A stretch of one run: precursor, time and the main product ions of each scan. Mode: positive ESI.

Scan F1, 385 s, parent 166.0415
strong (>30%): 120.0452
medium (5-30%): 166.0401 121.0474 149.0158 124.0528 111.0461 123.0754 84.9339 151.0408
weak (<5%): 143.9589 93.0415 131.0140

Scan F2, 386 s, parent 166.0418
strong (>30%): 120.0453
medium (5-30%): 166.0425 84.9306 121.0529 119.9238 79.0285 107.0045 149.0099 131.0164 94.0438 135.8777
weak (<5%): 103.0207

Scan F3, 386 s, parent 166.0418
strong (>30%): 120.0444
medium (5-30%): 166.0412 121.0466 107.0238 85.0357 139.0836 84.9350
weak (<5%): 102.9367

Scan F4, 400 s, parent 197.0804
strong (>30%): 197.0813
medium (5-30%): 124.0785 169.0910 100.0457 194.0378 150.9110 172.9408 121.0693 168.0779 98.0252 140.9127 154.9357
weak (<5%): 154.0330

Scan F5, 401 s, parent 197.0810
strong (>30%): 197.0818
medium (5-30%): 143.9372 100.0511 154.9286 124.0782 96.0477 186.9098 156.1370
weak (<5%): 149.9232 139.0453 190.9387

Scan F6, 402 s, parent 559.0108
strong (>30%): 559.0070
weak (<5%): 226.9813 372.0176 224.9847 373.0193 356.9972 202.9190 320.9600 355.9902 225.0107 224.0152 152.0286 284.9394 298.9822 297.0172 308.8490 301.1452 191.9880 214.9295 299.0159 397.6865 227.9907 300.7321 301.3642 371.9901 300.0141 428.9850 268.9396 557.3993 228.9633 238.8829 287.9385 333.9452 371.0299 513.7757 520.9708

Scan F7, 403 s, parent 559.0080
strong (>30%): 559.0070
weak (<5%): 373.0281 224.9972 223.0142 298.9919 208.9744 374.0181 355.9941 224.0169 357.9973 301.0019 375.0054 286.9496 356.9899 329.3464 397.8550 282.9614 265.7360 448.0089 287.8022 357.0210 381.8694 432.9904 385.0873 179.8358 225.0320 250.9264 372.0052 228.9410 299.9931 431.8118 417.1031 271.9087 440.9390 270.9128 137.0114

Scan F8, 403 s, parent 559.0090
strong (>30%): 559.0107
weak (<5%): 226.9891 372.0138 224.9923 227.9838 374.0043 266.0160 356.9894 358.0024 355.9814 358.9920 374.9912 304.9578 530.5444 285.9519 166.8860 228.9711 302.0070 357.8940 224.0144 252.9197 431.9916 223.9889 254.7471 355.8534 365.7081 515.0590 285.7489 303.9879 360.1176 174.8580 326.9326 375.0280 480.8309 530.0558 140.8501

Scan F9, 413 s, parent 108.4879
strong (>30%): 87.9776 96.9807 105.9842
medium (5-30%): 95.9828 94.9447 88.9753 97.9784 84.9815

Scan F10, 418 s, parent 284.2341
strong (>30%): 284.2357
medium (5-30%): 204.8219 237.8911 191.1393 281.8424 261.8315 278.0551 82.9155 208.8227 229.9376 102.0629 234.8547 176.9317 279.8387
weak (<5%): 213.8257 262.8477

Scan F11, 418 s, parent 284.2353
strong (>30%): 284.2382
medium (5-30%): 261.8427 88.0531 92.9145 79.0305 256.8192 183.0910 236.8326 250.8135 155.9781 171.8649
weak (<5%): 249.8383 116.0747 220.8362 279.8435

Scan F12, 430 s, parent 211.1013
strong (>30%): 211.1000 86.0710
medium (5-30%): 114.0618 110.0280 130.9814

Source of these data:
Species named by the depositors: Homo sapiens
Acquired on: maXis
Medium: tryptic soy broth
Strain: Escherichia coli MS 110-3
Method: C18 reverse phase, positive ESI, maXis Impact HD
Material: culture supernatant
Setting: aerobic
Extract: SPE, 100% methanol elution
Project: HMP cultures full set
